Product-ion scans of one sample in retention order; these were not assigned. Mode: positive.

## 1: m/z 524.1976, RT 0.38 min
> 60 % | 136.0756 165.0546 182.0809
5–25 % | 123.0431 137.0784 147.0441 163.0605 166.0593 183.0830 365.1057
≤ 5 % | 119.0486 127.0375 145.0482 272.0622 366.1145

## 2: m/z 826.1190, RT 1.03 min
> 60 % | 622.0294
25–60 % | 188.0704
5–25 % | 189.0759 203.0502 205.0980 623.0301

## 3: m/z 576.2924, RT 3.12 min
> 60 % | 576.2922
25–60 % | 220.1812 414.2370
5–25 % | 125.1064 177.0547 221.1853 238.1917 239.1768 415.2441
≤ 5 % | 178.0578 220.1432 222.1860 415.2014 416.2455

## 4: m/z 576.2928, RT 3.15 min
> 60 % | 220.1809 576.2921
25–60 % | 414.2404
5–25 % | 125.1090 177.0546 221.1821 238.1935 239.1805 415.2421

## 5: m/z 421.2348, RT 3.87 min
> 60 % | 147.0442 290.1388
5–25 % | 119.0481 126.0920 197.1624 204.1043 257.1862 291.1436 318.1712 421.2296
≤ 5 % | 98.0607 144.1004 148.0544 203.0561 275.1968

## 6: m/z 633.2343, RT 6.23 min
> 60 % | 471.1825
25–60 % | 633.2348
5–25 % | 280.9725 298.9853 316.9951 317.1795 335.1906 335.2554 453.1736 457.1072 472.1859 473.1871 489.1926
≤ 5 % | 154.9386 172.9561 228.9794 299.9886 317.9969 335.0063 336.1916 336.2614 367.0726 373.0182 454.1743 458.1125 471.0898 490.2013 541.1876

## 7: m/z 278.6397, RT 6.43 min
> 60 % | 124.9991 184.0735
25–60 % | 216.9797 240.1015
5–25 % | 86.0962 97.9660 98.9824 104.1063 112.9915 118.9205 128.9862 131.0024 136.9290 139.0301 146.9941 148.0348 149.0136 154.9433 162.9483 165.0078 166.0623 172.9540 180.9586 181.0262 190.9628 198.9691 199.9735 210.9657 228.9763 245.1060 258.0409
≤ 5 % | 137.0268 155.0378 167.0247 185.0726 243.0934

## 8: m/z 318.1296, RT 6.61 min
> 60 % | 154.9417 172.9532 190.9630
25–60 % | 136.9311 210.9693 228.9766 255.0376
5–25 % | 81.0708 95.0839 98.9760 105.0686 110.9751 116.9846 118.9186 128.9843 135.1184 143.0022 149.0675 158.9993 177.0091 192.9591 201.0066 219.0210 237.0295 246.9885 264.9970 280.9754 298.9862 316.2286

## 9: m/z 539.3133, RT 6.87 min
> 60 % | 483.2485
25–60 % | 104.1068
5–25 % | 146.9810 184.0742 337.2052 337.2743 473.1976 484.2521 502.3301 539.3146
≤ 5 % | 86.0972 105.1097 240.1021 338.2747 474.2006 502.2595 503.3376 509.7745

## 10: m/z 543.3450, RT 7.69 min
> 60 % | 487.2790
25–60 % | 104.1076
5–25 % | 146.9808 341.3048 488.2845 506.3583 543.3437
≤ 5 % | 86.0988 184.0720 196.1124 198.9689 216.9790 342.3060 443.2515 477.2302 487.2087 495.2408 506.2914 513.8116 514.3007 541.3271

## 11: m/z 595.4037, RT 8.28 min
> 60 % | 335.1896
25–60 % | 309.2410 317.1785
5–25 % | 310.2454 318.1831 336.1920 337.1992
≤ 5 % | 353.2026

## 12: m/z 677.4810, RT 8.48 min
> 60 % | 350.2583
25–60 % | 350.7598
5–25 % | 231.1428 349.2720 351.2597 353.2675 387.2459 677.4821
≤ 5 % | 184.0759 223.0498 240.1476 313.2763 331.2158 359.2626 405.2542 515.3931 577.5223

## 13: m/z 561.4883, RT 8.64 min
> 60 % | 245.2268 263.2370 561.4912
25–60 % | 95.0859 97.1007 109.1001 111.1168 121.1014 123.1166 133.1010 135.1162 137.1323 147.1166 149.1317 161.1323 165.1271 175.1476
5–25 % | 69.0705 81.0704 83.0858 107.0854 119.0848 125.1329 137.0955 151.1108 151.1478 163.1475 165.1664 179.1433 179.1790 189.1635 193.1583 221.2286 246.2291 264.2397 543.4767

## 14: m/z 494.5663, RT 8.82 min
> 60 % | 494.5658
5–25 % | 147.0451
≤ 5 % | 184.0712

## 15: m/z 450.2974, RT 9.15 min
> 60 % | 450.2982
5–25 % | 148.0763
≤ 5 % | 170.0583 184.9489

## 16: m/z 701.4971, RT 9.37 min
> 60 % | 701.4960
5–25 % | 367.2456 603.5375 699.4799
≤ 5 % | 184.0744 265.2525 335.2566 339.2881 349.1833 349.2282 363.2171 363.2521 368.2515 419.2433 423.2762 424.2800 531.3947 585.3814 601.5214 602.5189 604.5307 605.5485 606.5523 698.5221

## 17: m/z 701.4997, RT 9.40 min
> 60 % | 699.4795 701.4982
5–25 % | 184.0728 363.2144 367.2476 603.5303
≤ 5 % | 121.1019 263.2368 349.2396 365.2300 423.2777 601.5233 605.5465 698.4709 699.3911

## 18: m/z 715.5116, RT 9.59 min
> 60 % | 260.2376
25–60 % | 575.5036 715.5117
5–25 % | 231.2105 248.2367 261.2398 278.2482 381.2578 502.4665 514.4626 515.4631 516.4728 532.4713 533.4732 573.4854 576.5103 694.5250 695.5286 713.4951
≤ 5 % | 121.1008 122.0977 133.1010 148.1138 159.1161 232.2115 239.2367 243.2115 249.2391 262.2532 272.2555 279.2495 437.2871 517.4874 571.4622 574.4949 577.5159

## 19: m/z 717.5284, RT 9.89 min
> 60 % | 717.5277
5–25 % | 184.0725 536.5068 575.5059
≤ 5 % | 185.0806 261.2159 262.2248 280.2616 298.2751 337.2729 338.2719 381.2618 437.2906 500.3133 519.5034 537.5084 554.5123 555.5114 576.5096 577.5194 715.5063

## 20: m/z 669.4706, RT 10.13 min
> 60 % | 669.4709
25–60 % | 541.3487
5–25 % | 333.2043 375.2545 389.2304 418.2679 431.2748 542.3505 542.3913 543.3877 581.3812 583.3923 651.4585 652.4575 667.4040 667.4509
≤ 5 % | 138.0264 211.0599 319.2175 334.2112 335.1492 335.1846 335.2578 337.2727 353.2682 391.2422 429.2639 432.2835 459.3111 529.3636 531.3696 540.3757 543.3506 571.3938 649.4427 666.5114

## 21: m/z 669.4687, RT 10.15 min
> 60 % | 669.4691
25–60 % | 583.3970
5–25 % | 333.2035 389.2281 418.2713 431.2781 541.3508 542.3937 543.3658 582.4257 584.4011 623.4248 624.4306 651.4598 667.4022 667.4542
≤ 5 % | 261.2205 315.1897 334.2125 335.2166 335.2582 337.2735 359.2575 375.2516 432.2661 487.3441 488.3460 501.3551 544.3616 571.3979 581.4088 585.3968 599.4380 622.4248 625.4313 652.4581

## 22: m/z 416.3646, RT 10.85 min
> 60 % | 151.0752
25–60 % | 416.3651
5–25 % | 150.0673 152.0806 177.0910 191.1069
≤ 5 % | 122.0730 123.0809 164.0833 192.1107 205.1227

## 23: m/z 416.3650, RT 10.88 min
> 60 % | 151.0753
5–25 % | 150.0674 152.0802 177.0907 191.1069 416.3654
≤ 5 % | 122.0717 123.0804 164.0831 192.1101 205.1226

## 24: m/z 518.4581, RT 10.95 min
> 60 % | 151.0763
5–25 % | 152.0796 168.1020 518.4614
≤ 5 % | 119.0493 324.3259 416.3661 515.3671

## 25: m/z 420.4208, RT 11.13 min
> 60 % | 420.4213
5–25 % | 168.1391 332.3294
≤ 5 % | 333.3279 334.3338

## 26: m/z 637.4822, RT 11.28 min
> 60 % | 637.4802
5–25 % | 277.2194 341.3077

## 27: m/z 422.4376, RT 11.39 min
> 60 % | 422.4365
5–25 % | 156.1374 170.1137 170.1537 200.2016 228.2315 256.2586 257.2656

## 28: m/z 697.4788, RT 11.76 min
> 60 % | 599.5037
25–60 % | 600.5059
5–25 % | 95.0860 109.1020 123.1177 135.1177 155.0106 245.2260 263.2374 264.2414 337.2763 597.4818 601.5120
≤ 5 % | 67.0537 81.0692 98.9840 107.0874 121.1002 133.1009 137.1298 139.1120 149.1264 151.1470 161.1339 163.1483 173.0186 175.1481 246.2296 261.2280 319.2605 338.2626 525.4574 697.4789

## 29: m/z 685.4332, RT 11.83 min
> 60 % | 685.4351

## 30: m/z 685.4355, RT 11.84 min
> 60 % | 685.4358
≤ 5 % | 685.2664

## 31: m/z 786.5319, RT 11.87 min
> 60 % | 124.0877 125.0822
25–60 % | 123.0910
5–25 % | 126.0844 184.0751 495.2676 551.3273 552.3340 607.3894 608.3928 663.4572 664.4557
≤ 5 % | 122.0951 127.0883 129.1016 185.0753 496.2667 665.4608

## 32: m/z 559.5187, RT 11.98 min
> 60 % | 559.5188
≤ 5 % | 559.3817

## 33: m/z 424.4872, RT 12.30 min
> 60 % | 424.4897
5–25 % | 367.3580

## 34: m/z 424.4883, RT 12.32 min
> 60 % | 424.4891
5–25 % | 367.3550 368.3592

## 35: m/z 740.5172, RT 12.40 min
> 60 % | 599.5035
25–60 % | 600.5084
5–25 % | 263.2371 306.2778 461.2050 601.5042
≤ 5 % | 109.1004 123.1157 133.1036 175.1462 184.0753 195.0056 319.2587 337.2740 338.2812 547.4633 600.4447 737.4556

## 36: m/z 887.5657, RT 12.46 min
> 60 % | 887.5643
≤ 5 % | 283.0131

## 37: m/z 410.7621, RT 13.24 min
> 60 % | 337.2052
5–25 % | 86.0967 124.9997 163.0154 184.0726 319.1949 338.2082 355.2148
≤ 5 % | 180.9566 181.0246 198.9692 216.9783 317.1793 320.1963 335.1890 339.2101 341.2000 356.2159

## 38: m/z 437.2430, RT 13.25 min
> 60 % | 136.9301 154.9405 172.9526 190.9639 316.9930
25–60 % | 228.9806 238.9651 280.9729 298.9843
5–25 % | 95.0851 109.1031 133.0999 135.1190 149.1301 163.1487 184.0795 192.9597 200.9443 210.9681 212.9483 214.9624 216.9753 230.9584 232.9723 239.2369 246.9916 256.9745 274.9812 313.2737 318.0020 331.2124 335.0056 335.1806 337.2076 353.0148 393.1664

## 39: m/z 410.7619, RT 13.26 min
> 60 % | 337.2049
5–25 % | 86.0969 124.9993 163.0149 184.0730 319.1948 338.2090 355.2151
≤ 5 % | 180.9569 181.0251 198.9670 216.9784 317.1800 320.1982 335.1911 339.2088 356.2188

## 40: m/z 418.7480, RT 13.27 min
> 60 % | 335.1661
25–60 % | 163.0157 184.0724 333.1507
5–25 % | 86.0963 102.0894 124.9993 157.0164 167.0077 174.9897 181.0262 187.0062 189.0023 191.0017 240.1020 255.0688 256.0053 283.1094 331.1364 334.1553 336.1703 337.1714 351.1632 352.1775 353.1747
≤ 5 % | 140.9871 151.0161 165.0008 167.0375 169.0161 176.9860 183.0295 199.0240 215.0516 241.0520 281.1028

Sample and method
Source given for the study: food metagenome
Acquired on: maXis
Preparation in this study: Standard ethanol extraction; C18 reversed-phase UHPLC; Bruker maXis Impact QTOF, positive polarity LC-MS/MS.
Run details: material: hemp seed; extract: ethanol; method: C18 RP-UHPLC, positive mode, maXis Impact
Study: GFOP - Food - Plate11 grain nut
